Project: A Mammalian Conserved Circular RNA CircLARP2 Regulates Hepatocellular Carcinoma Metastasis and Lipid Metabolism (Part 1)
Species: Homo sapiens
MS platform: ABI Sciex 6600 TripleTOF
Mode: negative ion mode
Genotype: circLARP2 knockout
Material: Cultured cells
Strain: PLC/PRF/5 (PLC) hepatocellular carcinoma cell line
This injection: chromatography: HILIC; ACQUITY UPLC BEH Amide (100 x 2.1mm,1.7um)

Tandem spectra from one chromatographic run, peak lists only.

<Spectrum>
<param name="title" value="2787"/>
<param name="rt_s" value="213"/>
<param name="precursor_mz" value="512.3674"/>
<productMz>116.068 144.872 146.867 189.071 202.116 232.128 246.983 267.069 286.166 302.145 373.227 415.237 417.209 427.228 459.182 459.224 460.255 489.236 489.270</productMz>
<RelativeIntensity>8 8 8 39 8 39 8 8 8 8 8 8 8 8 8 100 8 39 8</RelativeIntensity>
</Spectrum>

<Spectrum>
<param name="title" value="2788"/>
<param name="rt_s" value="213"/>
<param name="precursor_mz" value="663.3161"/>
<productMz>459.221 489.229 489.245 512.254 512.368 548.278 663.325</productMz>
<RelativeIntensity>18 9 9 9 9 18 100</RelativeIntensity>
</Spectrum>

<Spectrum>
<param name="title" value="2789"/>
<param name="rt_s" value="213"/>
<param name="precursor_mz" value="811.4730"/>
<productMz>419.264 459.230 663.303 663.321 663.346 723.462 724.449 724.487 724.502 724.532 725.493</productMz>
<RelativeIntensity>25 25 50 100 75 25 25 50 50 25 25</RelativeIntensity>
</Spectrum>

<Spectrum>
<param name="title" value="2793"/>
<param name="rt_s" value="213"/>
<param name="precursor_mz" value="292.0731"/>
<productMz>81.950 92.027 92.933 115.051 135.032 136.029 137.033 139.047 231.052 292.076</productMz>
<RelativeIntensity>25 75 25 25 100 25 50 25 25 50</RelativeIntensity>
</Spectrum>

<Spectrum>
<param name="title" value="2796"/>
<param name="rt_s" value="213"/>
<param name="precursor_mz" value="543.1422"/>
<productMz>72.945 134.036 135.031 142.968 157.026 180.046 180.054 193.973 195.967 195.975 197.966 207.036 222.064 248.978 249.986 271.062 271.074 293.062 301.991 303.974 312.097 349.098 356.970 371.042 407.096 455.279 499.291 543.137</productMz>
<RelativeIntensity>5 5 100 5 5 11 5 11 5 5 5 11 11 11 5 21 11 5 11 11 11 16 5 5 21 5 5 65</RelativeIntensity>
</Spectrum>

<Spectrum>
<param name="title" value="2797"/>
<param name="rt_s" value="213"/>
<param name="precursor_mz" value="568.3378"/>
<productMz>135.032 140.979 142.970 193.975 195.973 197.968 228.138 246.978 248.974 250.967 258.145 260.802 271.058 292.064 299.984 300.988 301.998 302.978 353.002 354.990 356.978 407.082 407.113 409.973 453.278 538.301 538.330 568.346</productMz>
<RelativeIntensity>22 22 11 22 33 22 33 11 22 11 33 11 11 11 22 11 22 11 11 11 11 11 11 11 22 22 22 100</RelativeIntensity>
</Spectrum>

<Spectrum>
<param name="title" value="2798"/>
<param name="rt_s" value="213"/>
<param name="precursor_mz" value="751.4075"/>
<productMz>281.243 417.231 418.248 538.337 568.309 579.265 715.433 751.410</productMz>
<RelativeIntensity>3 5 3 3 3 3 3 100</RelativeIntensity>
</Spectrum>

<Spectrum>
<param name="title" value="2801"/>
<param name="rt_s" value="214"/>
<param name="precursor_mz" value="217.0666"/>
<productMz>70.068 74.029 111.059 127.091 137.074 139.094 171.079</productMz>
<RelativeIntensity>9 100 9 9 9 9 9</RelativeIntensity>
</Spectrum>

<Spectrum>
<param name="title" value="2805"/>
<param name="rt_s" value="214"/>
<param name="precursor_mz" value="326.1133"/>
<productMz>70.939 87.970 92.927 106.922 148.002 192.087 193.056 194.067 208.082 236.079</productMz>
<RelativeIntensity>16 16 32 16 16 16 32 32 32 100</RelativeIntensity>
</Spectrum>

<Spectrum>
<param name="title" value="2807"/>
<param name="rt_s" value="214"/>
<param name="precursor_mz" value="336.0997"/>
<productMz>42.001 74.024 81.021 87.967 123.054 135.032 140.076 144.868 146.871 157.059 166.058 172.074 184.069 275.056 290.117 292.069 293.071</productMz>
<RelativeIntensity>67 33 33 33 67 100 33 33 33 33 33 33 33 33 100 67 33</RelativeIntensity>
</Spectrum>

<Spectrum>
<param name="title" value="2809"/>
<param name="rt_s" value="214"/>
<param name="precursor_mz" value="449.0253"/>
<productMz>135.029 250.962 316.969 371.041 413.219 413.271 431.019</productMz>
<RelativeIntensity>100 16 16 32 16 16 16</RelativeIntensity>
</Spectrum>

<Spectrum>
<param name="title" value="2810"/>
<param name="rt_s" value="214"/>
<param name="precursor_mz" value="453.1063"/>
<productMz>135.027 293.049 294.970 316.074 317.054 317.071 318.046 318.068 449.305 449.322</productMz>
<RelativeIntensity>33 33 33 33 100 33 33 33 33 33</RelativeIntensity>
</Spectrum>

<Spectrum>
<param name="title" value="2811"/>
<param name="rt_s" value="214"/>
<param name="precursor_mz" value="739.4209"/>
<productMz>157.086 241.003 283.258 317.074</productMz>
<RelativeIntensity>50 50 50 100</RelativeIntensity>
</Spectrum>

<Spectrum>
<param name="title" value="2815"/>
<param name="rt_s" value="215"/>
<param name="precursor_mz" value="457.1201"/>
<productMz>56.021 71.014 74.022 119.044 135.034 151.033 152.025 152.990 157.035 163.045 181.038 214.030 260.781 261.002 279.015 293.069 303.073 309.217 320.074 321.077 322.090 379.025 379.285 397.040 413.274 413.285 423.286 457.115</productMz>
<RelativeIntensity>4 4 4 4 31 4 4 4 8 4 4 13 4 4 4 4 4 4 4 100 8 4 13 13 8 8 4 31</RelativeIntensity>
</Spectrum>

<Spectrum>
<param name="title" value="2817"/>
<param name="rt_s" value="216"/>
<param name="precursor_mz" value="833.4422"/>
<productMz>94.926 140.971 142.970 152.995 193.975 195.970 197.974 281.250 303.989 417.240 418.248 419.234 419.251 419.266 437.255 463.219 467.927 516.264 532.011 541.487 549.340 549.656 567.656 568.500 746.465 746.488 747.478 833.434</productMz>
<RelativeIntensity>7 7 7 12 7 7 7 7 12 7 7 7 12 7 7 7 7 12 7 7 7 7 7 7 32 32 71 100</RelativeIntensity>
</Spectrum>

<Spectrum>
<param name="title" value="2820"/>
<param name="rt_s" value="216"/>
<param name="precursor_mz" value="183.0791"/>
<productMz>99.926 134.893</productMz>
<RelativeIntensity>100 50</RelativeIntensity>
</Spectrum>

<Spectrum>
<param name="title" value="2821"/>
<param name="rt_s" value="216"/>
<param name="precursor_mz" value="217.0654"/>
<productMz>40.020 42.001 59.012 70.062 74.023 96.031 98.058 111.058 127.087 139.080 171.073</productMz>
<RelativeIntensity>3 7 3 3 100 3 3 7 3 3 10</RelativeIntensity>
</Spectrum>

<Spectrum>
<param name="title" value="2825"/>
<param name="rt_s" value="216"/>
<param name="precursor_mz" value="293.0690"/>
<productMz>43.002 92.023 134.020 135.031 136.032 137.032 143.047 149.048 175.057 201.040 213.035 231.048 245.043 249.053 267.075 293.069</productMz>
<RelativeIntensity>9 5 5 100 14 9 9 5 5 14 5 9 5 5 9 18</RelativeIntensity>
</Spectrum>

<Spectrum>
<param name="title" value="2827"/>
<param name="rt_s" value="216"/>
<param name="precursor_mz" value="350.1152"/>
<productMz>41.999 135.031 158.061 229.140 267.070</productMz>
<RelativeIntensity>5 100 6 6 36</RelativeIntensity>
</Spectrum>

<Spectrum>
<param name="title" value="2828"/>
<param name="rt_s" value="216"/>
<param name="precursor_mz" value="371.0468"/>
<productMz>91.053 92.024 108.018 135.034 229.126 231.046 239.012 249.065 267.068 275.054 371.052</productMz>
<RelativeIntensity>6 11 6 100 6 11 6 6 17 11 6</RelativeIntensity>
</Spectrum>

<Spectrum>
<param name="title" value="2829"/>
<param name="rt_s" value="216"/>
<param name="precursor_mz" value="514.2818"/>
<productMz>72.946 96.953 125.949 135.027 140.983 193.977 195.963 231.046 246.980 248.974 262.793 299.974 300.988 301.973 303.976 352.975 352.986 356.968 407.978 512.625 514.277</productMz>
<RelativeIntensity>2 2 2 2 4 6 2 2 4 2 4 2 2 2 2 2 2 2 2 2 100</RelativeIntensity>
</Spectrum>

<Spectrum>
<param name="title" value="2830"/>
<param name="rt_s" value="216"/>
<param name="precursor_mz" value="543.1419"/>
<productMz>135.031 136.030 142.975 193.975 195.976 248.982 271.067 293.066 301.978 303.967 347.068 349.092 356.973 406.081 407.096 411.990 507.246 514.271</productMz>
<RelativeIntensity>100 5 9 9 9 9 29 9 5 5 5 9 5 5 48 5 9 38</RelativeIntensity>
</Spectrum>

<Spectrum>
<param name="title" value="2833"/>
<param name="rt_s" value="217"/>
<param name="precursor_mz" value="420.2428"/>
<productMz>90.984 178.962</productMz>
<RelativeIntensity>100 100</RelativeIntensity>
</Spectrum>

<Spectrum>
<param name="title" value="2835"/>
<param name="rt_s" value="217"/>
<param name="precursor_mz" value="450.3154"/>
<productMz>74.022 135.027 144.868 371.039 448.299 450.309</productMz>
<RelativeIntensity>4 3 3 3 100 51</RelativeIntensity>
</Spectrum>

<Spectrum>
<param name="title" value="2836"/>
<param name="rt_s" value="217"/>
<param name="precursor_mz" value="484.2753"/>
<productMz>74.023 92.928 448.302 449.305 450.303</productMz>
<RelativeIntensity>3 3 100 6 5</RelativeIntensity>
</Spectrum>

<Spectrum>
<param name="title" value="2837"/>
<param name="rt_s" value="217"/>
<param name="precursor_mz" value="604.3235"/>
<productMz>70.949 72.944 87.970 123.944 140.978 142.975 193.981 244.104 262.771 262.789 278.764 282.776 293.064 354.979 357.977 382.450 406.991 407.986 408.978 409.964 409.981 433.488 433.980 434.480 436.483 448.308 545.260 604.315</productMz>
<RelativeIntensity>9 9 9 9 26 17 26 9 9 9 9 17 9 9 9 9 9 17 9 9 9 9 9 9 26 100 17 75</RelativeIntensity>
</Spectrum>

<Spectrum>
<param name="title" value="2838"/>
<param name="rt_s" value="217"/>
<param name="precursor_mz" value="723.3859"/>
<productMz>92.924 94.923 244.118 259.019 534.590 604.291 604.322 645.288 705.067</productMz>
<RelativeIntensity>50 50 50 50 50 50 100 50 50</RelativeIntensity>
</Spectrum>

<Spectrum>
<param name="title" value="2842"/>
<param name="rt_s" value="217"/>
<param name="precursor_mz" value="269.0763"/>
<productMz>80.025 87.059 92.026 92.926 93.025 94.928 108.021 109.025 110.029 115.052 125.036 135.031 136.033 137.037 143.046 189.028 233.021 269.076</productMz>
<RelativeIntensity>2 3 3 10 2 6 5 3 2 2 3 100 34 21 8 2 5 6</RelativeIntensity>
</Spectrum>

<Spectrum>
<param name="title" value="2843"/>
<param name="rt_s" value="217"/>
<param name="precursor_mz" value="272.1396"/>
<productMz>41.996 91.048 91.058 94.922 117.035 135.032 136.033 137.023 137.038 137.066 158.060 194.026</productMz>
<RelativeIntensity>50 25 100 25 25 50 75 25 25 25 75 25</RelativeIntensity>
</Spectrum>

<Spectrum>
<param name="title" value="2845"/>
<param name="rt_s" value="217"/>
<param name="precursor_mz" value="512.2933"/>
<productMz>74.024 87.972 92.923 96.960 135.031 140.978 146.864 174.062 193.967 193.985 231.954 246.982 264.781 283.062 284.772 299.984 301.983 352.978 371.044 432.301 446.895 448.299 449.299 449.332</productMz>
<RelativeIntensity>5 5 2 30 2 2 2 2 2 2 2 5 2 2 2 2 2 2 2 5 5 100 11 2</RelativeIntensity>
</Spectrum>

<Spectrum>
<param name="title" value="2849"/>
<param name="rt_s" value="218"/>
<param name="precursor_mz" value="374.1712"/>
<productMz>94.924 116.080 119.052 123.056 127.050 163.039 176.068 180.058 192.064 217.134 257.083 282.115 288.109 344.109</productMz>
<RelativeIntensity>33 67 67 33 67 33 33 33 67 33 33 100 33 33</RelativeIntensity>
</Spectrum>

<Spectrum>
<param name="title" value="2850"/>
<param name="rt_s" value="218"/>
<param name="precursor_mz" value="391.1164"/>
<productMz>83.050 97.038 100.004 111.055 123.058 155.043 167.049 189.075 192.062 282.101</productMz>
<RelativeIntensity>60 20 40 20 100 40 60 20 20 20</RelativeIntensity>
</Spectrum>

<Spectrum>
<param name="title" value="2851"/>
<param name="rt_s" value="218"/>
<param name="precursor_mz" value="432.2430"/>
<productMz>80.963 80.968 83.052 121.988 263.234 281.245 306.274 306.289 350.275 388.256 432.246</productMz>
<RelativeIntensity>40 40 20 20 40 20 60 60 60 20 100</RelativeIntensity>
</Spectrum>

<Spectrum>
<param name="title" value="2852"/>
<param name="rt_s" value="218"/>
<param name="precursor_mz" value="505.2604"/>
<productMz>80.962 150.888 260.074 263.236 350.267 432.237 469.297</productMz>
<RelativeIntensity>50 100 50 100 100 100 100</RelativeIntensity>
</Spectrum>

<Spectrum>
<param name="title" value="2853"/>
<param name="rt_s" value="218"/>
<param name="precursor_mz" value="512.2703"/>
<productMz>96.965 146.867 179.032 193.977 193.991 232.128 246.971 262.771 293.067 299.989 300.751 432.310 505.239 512.275</productMz>
<RelativeIntensity>37 9 5 9 5 5 5 5 5 5 5 9 9 100</RelativeIntensity>
</Spectrum>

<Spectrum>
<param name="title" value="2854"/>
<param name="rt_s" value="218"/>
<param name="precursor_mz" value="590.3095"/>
<productMz>89.964 92.927 96.958 140.010 140.053 144.872 146.862 210.838 262.776 264.784 266.809 268.796 294.076 324.736 324.764 326.753 356.968 410.975 413.469 432.290 437.479 467.302 510.334 510.363 510.382 512.250 512.275 590.305</productMz>
<RelativeIntensity>33 33 33 33 33 33 33 33 33 33 67 33 33 33 33 33 33 33 33 33 33 100 100 33 67 67 67 100</RelativeIntensity>
</Spectrum>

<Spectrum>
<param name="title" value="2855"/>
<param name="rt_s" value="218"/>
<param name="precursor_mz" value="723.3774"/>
<productMz>92.929 92.937 94.925 270.801 283.259 303.232 441.237 510.334 590.288 590.326 687.413</productMz>
<RelativeIntensity>100 33 33 33 33 33 33 33 33 33 33</RelativeIntensity>
</Spectrum>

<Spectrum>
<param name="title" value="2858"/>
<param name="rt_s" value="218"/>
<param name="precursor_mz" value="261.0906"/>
<productMz>41.999 74.027 75.007 82.064 97.042 109.044 123.094 136.061 144.875 151.052 151.083 151.100 183.080</productMz>
<RelativeIntensity>11 100 11 11 23 11 23 11 34 11 11 11 34</RelativeIntensity>
</Spectrum>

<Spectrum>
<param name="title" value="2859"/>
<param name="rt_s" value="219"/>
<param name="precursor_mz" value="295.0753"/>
<productMz>41.997 74.021 109.035 111.058 119.048 133.057 135.031 148.077 170.945 217.086 249.087</productMz>
<RelativeIntensity>33 33 33 100 67 67 33 100 33 33 33</RelativeIntensity>
</Spectrum>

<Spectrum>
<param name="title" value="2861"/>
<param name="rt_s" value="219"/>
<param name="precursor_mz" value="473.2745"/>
<productMz>180.052 226.153 429.114 429.225</productMz>
<RelativeIntensity>50 100 50 50</RelativeIntensity>
</Spectrum>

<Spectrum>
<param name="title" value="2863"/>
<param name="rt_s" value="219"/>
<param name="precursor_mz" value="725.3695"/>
<productMz>92.933 270.801 284.146 302.149 419.243 427.192 437.265 530.275 531.250 542.259 560.272 725.364</productMz>
<RelativeIntensity>7 7 7 7 7 7 7 37 7 7 22 100</RelativeIntensity>
</Spectrum>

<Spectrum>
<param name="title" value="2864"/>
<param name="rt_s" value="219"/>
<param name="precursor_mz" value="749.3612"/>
<productMz>94.918 269.153 445.326 445.976 463.667 625.300 625.317 669.330 669.349 711.414 713.353 713.398 725.356 725.386 725.413 749.359</productMz>
<RelativeIntensity>67 33 33 33 67 33 67 33 67 33 33 33 67 100 33 67</RelativeIntensity>
</Spectrum>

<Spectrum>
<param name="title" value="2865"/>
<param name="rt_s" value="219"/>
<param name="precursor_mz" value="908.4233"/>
<productMz>94.922 626.474 626.499 644.457 702.392 702.459 714.367 718.387 725.379 780.380 798.390 810.373 828.408 828.429 829.404 829.444 842.416 842.452 872.260 872.446 872.488 873.430</productMz>
<RelativeIntensity>13 7 7 7 7 7 7 7 7 7 13 7 100 13 13 7 13 13 7 43 7 7</RelativeIntensity>
</Spectrum>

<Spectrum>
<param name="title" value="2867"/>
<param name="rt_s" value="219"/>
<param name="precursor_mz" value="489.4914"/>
<productMz>70.947 72.944 87.975 89.966 108.921 115.046 123.949 125.946 127.940 140.974 142.972 144.975 176.953 193.979 195.973 196.969 197.976 246.980 248.974 250.975 252.969 299.977 301.981 303.979 305.969 354.977 356.978 459.224</productMz>
<RelativeIntensity>9 9 14 9 5 5 14 9 5 57 84 19 9 98 100 9 41 24 50 27 9 24 71 62 9 14 19 14</RelativeIntensity>
</Spectrum>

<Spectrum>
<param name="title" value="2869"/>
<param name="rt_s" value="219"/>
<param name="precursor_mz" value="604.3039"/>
<productMz>89.968 92.930 110.979 140.984 142.982 193.983 195.976 197.970 262.778 264.784 266.797 293.083 354.987 406.994 408.978 409.979 421.259 421.282 434.481 435.480 436.489 453.305 460.993 462.983 465.287 524.338 533.246 545.254</productMz>
<RelativeIntensity>7 7 7 10 7 7 10 7 7 10 7 7 7 7 10 7 10 7 7 13 10 10 7 7 10 13 10 100</RelativeIntensity>
</Spectrum>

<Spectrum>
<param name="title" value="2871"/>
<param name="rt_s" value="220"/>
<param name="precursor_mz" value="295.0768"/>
<productMz>99.054 111.056 217.098 249.091</productMz>
<RelativeIntensity>50 50 50 100</RelativeIntensity>
</Spectrum>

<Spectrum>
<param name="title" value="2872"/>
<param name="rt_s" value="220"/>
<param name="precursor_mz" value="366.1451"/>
<productMz>119.049 119.060 163.032</productMz>
<RelativeIntensity>100 100 100</RelativeIntensity>
</Spectrum>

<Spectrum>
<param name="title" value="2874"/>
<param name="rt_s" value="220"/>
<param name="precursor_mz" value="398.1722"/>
<productMz>92.924 250.121 310.115 352.047 353.047 360.163 398.172</productMz>
<RelativeIntensity>33 67 33 100 33 33 33</RelativeIntensity>
</Spectrum>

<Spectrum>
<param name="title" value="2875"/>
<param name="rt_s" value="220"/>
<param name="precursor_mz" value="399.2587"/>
<productMz>41.997 74.028 100.000 129.100 130.085 228.169 255.090 256.202 320.275 353.047 399.255</productMz>
<RelativeIntensity>50 50 50 50 100 50 50 50 100 50 100</RelativeIntensity>
</Spectrum>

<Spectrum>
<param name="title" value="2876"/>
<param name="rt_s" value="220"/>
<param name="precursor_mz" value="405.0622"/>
<productMz>96.974 119.049 130.084 140.973 145.029 163.032 163.045 207.048 241.015 253.146 255.095 285.128 298.023 326.981 355.268 368.993 369.992 371.177 399.267 405.063</productMz>
<RelativeIntensity>13 6 6 6 13 6 13 6 25 6 6 6 13 6 6 6 6 13 6 100</RelativeIntensity>
</Spectrum>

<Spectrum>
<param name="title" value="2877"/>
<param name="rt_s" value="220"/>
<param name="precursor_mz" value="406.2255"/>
<productMz>80.963 121.998 135.034 140.976 145.032 163.034 167.983 193.973 207.048 237.219 242.015 243.008 253.153 280.252 280.273 324.240 324.265 369.979 369.995 370.985 371.025 371.047 406.220</productMz>
<RelativeIntensity>75 50 50 25 50 25 25 25 50 50 25 25 25 25 50 75 75 25 50 50 25 50 100</RelativeIntensity>
</Spectrum>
